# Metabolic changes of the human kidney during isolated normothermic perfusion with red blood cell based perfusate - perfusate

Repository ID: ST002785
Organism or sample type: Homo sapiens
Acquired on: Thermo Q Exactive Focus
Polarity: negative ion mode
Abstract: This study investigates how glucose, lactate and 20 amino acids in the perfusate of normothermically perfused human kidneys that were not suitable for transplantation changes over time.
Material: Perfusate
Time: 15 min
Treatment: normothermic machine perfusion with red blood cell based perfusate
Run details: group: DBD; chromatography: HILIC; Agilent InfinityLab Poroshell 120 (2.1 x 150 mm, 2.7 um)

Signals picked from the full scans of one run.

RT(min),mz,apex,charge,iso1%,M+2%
3.24,94.990,1.3e5,-,-,-
3.24,251.945,1.2e5,-,-,-
3.24,299.985,7.5e4,-,-,-
3.24,236.096,4.0e4,-,-,-
3.24,275.935,3.4e4,-,-,-
3.25,312.908,1.3e5,-,-,-
3.25,489.490,3.6e4,-,-,-
3.25,257.939,1.5e5,-,-,-
3.25,280.937,6.9e4,-,-,-
3.25,838.996,3.2e4,-,-,-
3.26,331.918,1.1e5,-,-,-
3.26,460.992,1.0e5,-,-,-
3.26,278.937,4.2e4,-,-,-
3.27,838.666,3.6e4,-,-,-
3.28,839.997,4.2e4,-,-,-
3.28,180.859,8.7e4,-,-,-
3.28,466.983,4.8e4,-,-,-
3.28,151.040,3.8e4,-,-,-
3.29,137.035,6.7e4,-,-,-
3.29,836.669,3.7e4,-,-,-
3.29,331.479,8.2e4,-,-,-
3.29,252.973,4.0e4,-,-,-
3.30,301.982,1.4e5,-,-,-
3.30,836.003,5.3e4,1,69,-
3.30,515.992,5.1e4,-,-,-
3.30,305.976,4.3e4,-,-,-
3.31,409.985,7.6e4,-,-,-
3.31,498.990,5.5e4,-,-,-
3.31,458.994,4.1e4,-,-,-
3.31,253.941,8.8e4,-,-,-
3.31,695.995,4.4e4,-,-,-
3.32,329.922,1.2e5,-,-,-
3.32,202.960,4.8e4,-,-,-
3.32,411.982,3.6e4,-,-,-
3.33,209.934,6.6e4,-,-,-
3.33,141.973,3.2e4,-,-,-
3.33,246.982,1.0e5,-,-,-
3.33,198.934,7.8e4,-,-,-
3.33,134.938,3.7e4,-,-,-
3.33,839.331,3.4e4,-,-,-
3.33,408.987,3.3e4,-,-,-
3.34,328.484,1.1e5,-,-,-
3.34,356.982,9.2e4,-,-,-
3.34,258.921,6.5e4,-,-,-
3.34,178.949,6.4e4,-,-,-
3.34,944.002,6.2e4,-,-,-
3.34,327.485,5.5e4,-,-,-
3.34,283.051,5.1e4,-,-,-
3.34,311.912,3.7e4,-,-,-
3.35,108.920,3.1e5,-,-,-
3.35,210.931,2.2e5,-,-,-
3.35,462.989,1.8e5,-,-,-
3.35,332.915,1.8e5,-,-,-
3.35,248.979,1.6e5,-,-,-
3.35,329.482,1.2e5,-,-,-
3.35,276.931,9.6e4,-,-,-
3.35,222.010,7.3e4,-,-,-
3.35,838.000,5.6e4,-,-,-
3.35,207.029,5.6e4,-,-,-
3.35,357.981,5.3e4,-,-,-
3.35,517.989,5.2e4,-,-,-
3.35,176.952,4.8e4,-,-,-
3.35,182.861,3.7e4,-,-,-
3.35,106.923,2.8e5,-,-,-
3.35,199.970,2.1e5,-,-,-
3.35,254.938,1.9e5,-,-,-
3.35,127.943,1.7e5,-,-,-
3.35,250.976,1.2e5,-,-,-
3.35,303.979,1.2e5,-,-,-
3.35,169.007,1.0e5,-,-,-
3.35,464.986,1.0e5,-,-,-
3.35,253.019,7.2e4,-,-,-
3.35,314.905,6.6e4,-,-,-
3.35,202.928,5.8e4,-,-,-
3.35,199.954,5.3e4,-,-,-
3.35,695.330,3.7e4,-,-,-
3.35,302.066,3.3e4,-,-,-
3.35,172.958,3.2e4,-,-,-
3.36,281.054,1.5e5,-,-,-
3.36,96.922,1.4e5,-,-,-
3.36,330.481,1.0e5,-,-,-
3.36,234.931,5.4e4,-,-,-
3.36,358.979,3.9e4,-,-,-
3.36,355.983,6.9e4,-,-,-
3.36,134.990,5.9e4,-,-,-
3.36,356.914,4.5e4,-,-,-
3.36,134.854,3.9e4,-,-,-
3.37,354.985,7.6e4,-,-,-
3.37,838.665,4.1e4,-,-,-
3.37,332.478,3.6e4,-,-,-
3.37,490.488,3.4e4,-,-,-
3.38,497.658,3.5e4,-,-,-
3.38,74.940,2.5e5,-,-,-
3.38,319.240,4.6e4,-,-,-
3.38,141.011,3.6e4,-,-,-
3.39,498.324,4.7e4,-,-,-
3.39,176.858,3.8e4,-,-,-
3.39,91.967,1.4e5,-,-,-
3.39,110.917,1.1e5,-,-,-
3.39,167.834,8.6e4,-,-,-
3.39,407.988,4.6e4,-,-,-
3.39,313.908,3.9e4,-,-,-
3.39,436.487,3.3e4,-,-,-
3.40,158.049,3.2e4,-,-,-
3.41,193.066,4.4e4,-,-,-
3.42,156.944,8.6e4,-,-,-
3.43,99.925,6.0e4,-,-,-
3.43,461.990,4.3e4,-,-,-
3.44,96.987,4.6e4,-,-,-
3.44,164.057,4.1e4,-,-,-
3.45,134.854,3.7e4,-,-,-
3.46,185.022,2.2e5,-,-,-
3.46,291.209,5.1e4,-,-,-
3.46,304.053,4.1e4,-,-,-
3.49,187.019,8.1e4,-,-,-
3.49,108.902,7.9e4,-,-,-
3.50,166.835,2.7e5,-,-,-
3.50,178.859,6.1e4,-,-,-
3.50,311.222,4.0e4,-,-,-
3.51,406.135,3.5e4,-,-,-
3.52,222.968,2.4e5,-,-,-
3.52,245.043,2.0e5,-,-,-
3.52,316.889,1.5e5,-,-,-
3.52,168.832,1.0e5,-,-,-
3.52,183.016,5.1e4,-,-,-
3.52,315.893,4.3e4,-,-,-
3.52,279.056,4.2e4,-,-,-
3.52,267.123,3.7e4,-,-,-
3.53,250.948,5.8e4,-,-,-
3.53,385.150,5.2e4,-,-,-
3.53,407.128,4.7e4,-,-,-
3.53,225.024,3.2e4,-,-,-
3.53,174.861,5.4e4,-,-,-
3.54,162.930,4.7e4,-,-,-
3.55,123.022,5.2e4,-,-,-
3.55,159.942,3.4e4,-,-,-
3.55,217.854,9.8e4,-,-,-
3.55,243.135,5.6e4,-,-,-
3.56,237.008,1.4e5,-,-,-
3.56,215.042,1.2e5,-,-,-
3.56,142.925,6.9e4,-,-,-
3.56,247.040,6.7e4,-,-,-
3.56,134.852,5.6e4,-,-,-
3.56,214.859,3.7e4,-,-,-
3.56,251.019,6.1e4,-,-,-
3.57,184.005,2.4e5,-,-,-
3.57,186.002,1.8e5,-,-,-
3.57,239.005,1.4e5,-,-,-
3.57,405.132,1.3e5,-,-,-
3.57,237.916,1.2e5,-,-,-
3.57,183.934,5.6e4,-,-,-
3.57,209.999,4.0e4,-,-,-
3.57,162.939,3.5e4,-,-,-
3.58,288.922,2.5e5,-,-,-
3.58,277.059,1.3e5,-,-,-
3.58,239.912,8.5e4,-,-,-
3.58,177.860,5.6e4,-,-,-
3.58,259.936,5.2e4,-,-,-
3.58,176.961,1.9e5,-,-,-
3.59,286.925,2.3e5,-,-,-
3.59,119.985,4.6e4,-,-,-
3.59,180.052,3.8e4,-,-,-
3.59,241.002,4.6e4,-,-,-
3.59,292.008,3.9e4,-,-,-
3.60,151.028,7.5e4,-,-,-
3.60,149.025,7.8e4,-,-,-
3.60,154.881,6.7e4,-,-,-
3.60,140.010,5.7e4,-,-,-
3.61,110.899,5.5e4,-,-,-
3.62,152.883,1.7e5,-,-,-
3.62,138.890,1.5e5,-,-,-
3.62,173.968,1.3e5,-,-,-
3.62,290.919,9.1e4,-,-,-
3.62,162.934,6.3e4,-,-,-
3.62,134.937,5.9e4,-,-,-
3.62,204.942,4.9e4,-,-,-
3.62,267.036,4.6e4,-,-,-
3.62,161.935,2.5e5,-,-,-
3.62,226.996,1.9e5,1,8,34
3.62,327.072,1.2e5,-,-,-
3.62,210.842,6.1e4,-,-,-
3.62,201.983,5.3e4,-,-,-
3.62,261.019,4.2e4,-,-,-
3.62,266.803,3.7e4,-,-,-
3.62,138.895,3.6e4,-,-,-
3.62,217.048,3.3e4,-,-,-
3.63,150.886,1.6e5,-,-,-
3.63,439.969,6.5e4,-,-,-
3.63,355.102,3.5e4,-,-,-
3.63,437.972,5.7e4,-,-,-
3.63,342.025,4.3e4,-,-,-
3.63,363.048,3.7e4,-,-,-
3.64,268.801,7.0e4,-,-,-
3.64,270.797,4.6e4,-,-,-
3.64,169.045,3.4e4,-,-,-
3.65,335.037,2.6e5,1,10,-
3.65,229.119,6.8e4,-,-,-
3.66,87.045,2.0e5,-,-,-
3.66,167.048,8.5e4,-,-,-
3.66,230.801,4.5e4,-,-,-
3.66,265.039,4.2e4,-,-,-
3.66,384.007,3.8e4,-,-,-
3.66,344.022,3.3e4,-,-,-
3.66,262.090,3.2e4,-,-,-
3.66,333.040,2.5e5,-,-,-
3.66,134.936,6.9e4,-,-,-
3.66,212.839,3.9e4,-,-,-
3.66,112.083,3.8e4,-,-,-
3.69,160.043,1.4e5,-,-,-
3.69,166.022,9.1e4,-,-,-
3.69,214.021,5.0e4,-,-,-
3.69,231.802,3.2e4,-,-,-
3.70,297.063,7.6e4,-,-,-
3.70,134.937,5.9e4,-,-,-
3.71,117.056,1.8e5,-,-,-
3.71,337.034,8.7e4,-,-,-
3.72,236.799,4.3e4,-,-,-
3.72,234.802,3.6e4,-,-,-
3.72,360.059,3.5e4,-,-,-
3.72,157.050,5.1e4,-,-,-
3.73,132.075,2.5e5,-,-,-
3.74,299.060,5.3e4,-,-,-
3.75,189.113,6.1e4,-,-,-
3.75,134.854,6.7e4,-,-,-
3.75,112.020,4.2e4,-,-,-
3.76,146.046,2.9e5,-,-,-
3.77,129.056,3.0e5,1,5,-
3.77,380.013,1.5e5,-,-,-
3.77,382.010,1.2e5,-,-,-
3.77,208.845,4.5e4,-,-,-
3.78,126.031,5.7e4,-,-,-
3.79,157.976,4.1e4,-,-,-
3.79,140.010,3.9e4,-,-,-
3.80,134.852,7.2e4,-,-,-
3.80,112.019,4.7e4,-,-,-
3.80,134.938,4.0e4,-,-,-
3.81,263.084,1.2e5,-,-,-
3.81,174.023,9.0e4,1,19,-
3.82,110.036,4.6e4,-,-,-
3.85,112.083,5.2e4,-,-,-
3.86,255.822,4.3e4,-,-,-
3.86,156.012,3.7e4,-,-,-
3.88,134.854,4.9e4,-,-,-
3.88,112.021,3.7e4,-,-,-
3.88,263.817,3.5e4,-,-,-
3.89,134.936,7.1e4,-,-,-
3.89,140.010,3.2e4,-,-,-
3.89,157.036,7.7e4,-,-,-
3.89,126.031,7.0e4,-,-,-
3.90,157.027,4.9e4,-,-,-
3.90,259.820,4.4e4,-,-,-
3.91,325.055,3.9e4,-,-,-
3.92,192.033,6.0e4,-,-,-
3.92,257.820,4.6e4,-,-,-
3.93,114.056,5.7e4,-,-,-
3.93,151.040,4.8e4,-,-,-
3.94,258.821,4.5e4,-,-,-
3.94,121.944,1.7e5,-,-,-
3.94,261.822,5.6e4,-,-,-
3.94,158.057,3.3e4,-,-,-
3.95,172.072,1.3e5,-,-,-
3.95,125.024,1.3e5,-,-,-
3.98,113.048,1.8e5,-,-,-
3.99,211.977,2.0e5,-,-,-
3.99,189.861,1.0e5,-,-,-
4.02,191.858,7.1e4,-,-,-
4.02,177.905,6.8e4,-,-,-
4.03,155.865,8.3e4,-,-,-
4.03,134.852,6.1e4,-,-,-
4.03,148.970,3.2e4,-,-,-
4.04,179.902,4.9e4,-,-,-
4.05,193.854,4.2e4,-,-,-
4.08,126.031,5.2e4,-,-,-
4.09,134.936,5.6e4,-,-,-
4.09,112.084,3.7e4,-,-,-
4.10,407.033,6.3e4,-,-,-
4.10,112.020,3.5e4,-,-,-
4.11,118.969,5.0e4,-,-,-
4.11,181.071,7.0e4,-,-,-
4.13,216.024,1.1e5,-,-,-
4.15,134.938,3.6e4,-,-,-
4.16,153.868,1.2e5,-,-,-
4.18,126.031,3.4e4,-,-,-
4.19,134.061,8.1e4,-,-,-
4.19,199.038,2.7e5,-,-,-
4.20,105.019,3.7e4,-,-,-
4.21,174.887,7.5e4,-,-,-
4.21,124.984,4.8e4,-,-,-
4.21,241.046,1.2e5,-,-,-
4.22,201.035,9.3e4,-,-,-
4.24,134.937,3.7e4,-,-,-
4.26,137.072,4.5e4,-,-,-
4.26,204.924,3.5e4,-,-,-
4.29,236.009,3.3e4,-,-,-
4.30,304.053,4.6e4,-,-,-
4.31,85.999,1.3e5,-,-,-
4.32,243.062,1.0e5,-,-,-
4.32,305.047,1.2e5,-,-,-
4.32,330.918,8.9e4,1,30,47
4.34,81.046,6.4e4,-,-,-
4.34,404.014,3.9e4,-,-,-
4.35,277.976,4.5e4,-,-,-
4.36,85.029,3.8e4,-,-,-
4.44,316.889,7.1e4,-,-,-
4.50,105.019,4.4e4,-,-,-
4.53,146.028,1.7e5,-,-,-
4.53,127.001,1.2e5,-,-,-
4.60,224.085,3.2e4,-,-,-
4.61,330.069,1.8e5,-,-,-
4.61,127.001,1.4e5,-,-,-
4.61,254.015,4.4e4,-,-,-
4.66,147.004,5.2e4,-,-,-
4.66,126.905,4.0e4,-,-,-
4.67,226.057,7.0e4,-,-,-
4.67,129.019,3.2e4,-,-,-
4.67,163.061,5.8e4,-,-,-
4.69,223.082,3.0e5,-,-,-
4.70,94.980,2.6e5,-,-,-
4.73,123.056,2.1e5,-,-,-
4.73,176.983,3.4e4,-,-,-
4.77,89.047,3.4e4,-,-,-
4.78,99.006,4.1e4,-,-,-
4.80,201.906,7.5e4,-,-,-
4.81,89.046,3.9e4,-,-,-
4.82,89.002,3.7e4,-,-,-
4.85,96.986,8.6e4,-,-,-
4.85,136.898,3.3e4,-,-,-
4.90,268.076,2.3e5,1,12,-
4.90,325.032,4.2e4,-,-,-
4.93,115.040,1.3e5,-,-,-
4.94,172.958,5.0e4,-,-,-
4.94,192.077,4.8e4,-,-,-
4.95,89.002,6.3e4,-,-,-
4.97,189.040,3.7e4,-,-,-
4.97,214.047,3.7e4,-,-,-
5.02,147.066,1.6e5,-,-,-
5.03,210.088,1.4e5,-,-,-
5.04,89.047,8.4e4,-,-,-
5.06,357.104,6.1e4,1,18,-
5.08,89.047,1.1e5,-,-,-
5.09,183.934,8.8e4,-,-,-
5.11,89.001,1.1e5,-,-,-
5.15,89.047,1.7e5,-,-,-
5.17,89.001,1.6e5,-,-,-
5.18,89.002,1.8e5,-,-,-
5.19,118.927,5.0e4,-,-,-
5.20,89.046,2.1e5,-,-,-
5.20,118.004,4.9e4,-,-,-
5.20,92.034,3.8e4,-,-,-
5.20,283.082,3.5e4,-,-,-
5.21,188.049,4.5e4,-,-,-
5.21,89.042,3.9e4,-,-,-
5.23,319.152,4.4e4,-,-,-
5.23,235.120,7.0e4,-,-,-
5.23,215.138,5.2e4,-,-,-
5.24,89.047,2.3e5,-,-,-
5.25,180.078,5.9e4,-,-,-
5.25,89.042,4.7e4,-,-,-
5.25,92.034,4.3e4,-,-,-
5.26,89.002,2.6e5,-,-,-
5.26,146.025,5.8e4,-,-,-
5.26,185.154,3.5e4,-,-,-
5.27,89.002,2.3e5,-,-,-
5.27,89.007,4.5e4,-,-,-
5.27,204.965,3.4e4,-,-,-
5.27,118.927,5.3e4,-,-,-
5.27,92.034,5.0e4,-,-,-
5.29,285.270,3.6e4,-,-,-
5.29,89.047,2.4e5,-,-,-
5.29,346.944,3.2e4,-,-,-
5.31,84.009,2.5e5,-,-,-
5.31,172.088,1.3e5,-,-,-
5.31,186.975,3.9e4,-,-,-
5.32,174.002,2.5e5,-,-,-
5.33,89.046,2.6e5,-,-,-
5.33,92.034,5.2e4,-,-,-
5.33,126.998,4.4e4,-,-,-
5.33,89.042,5.5e4,-,-,-
5.33,105.019,4.8e4,-,-,-
5.34,169.087,4.1e4,-,-,-
5.34,91.031,3.5e4,-,-,-
5.35,164.091,5.0e4,-,-,-
5.35,92.034,4.8e4,-,-,-
5.37,217.012,9.9e4,-,-,-
5.37,276.135,4.9e4,-,-,-
5.37,147.056,4.9e4,-,-,-
5.38,89.002,2.5e5,-,-,-
5.38,213.004,7.2e4,-,-,-
5.38,186.975,4.8e4,-,-,-
5.38,150.075,4.6e4,-,-,-
5.38,92.034,4.6e4,-,-,-
5.39,89.047,2.6e5,-,-,-
5.39,287.989,5.1e4,-,-,-
5.41,188.949,2.5e5,-,-,-
5.41,115.920,1.4e5,-,-,-
5.41,125.001,1.2e5,-,-,-
5.41,135.027,1.1e5,-,-,-
5.41,175.124,7.6e4,-,-,-
5.41,241.030,3.4e4,-,-,-
5.41,115.021,2.7e5,-,-,-
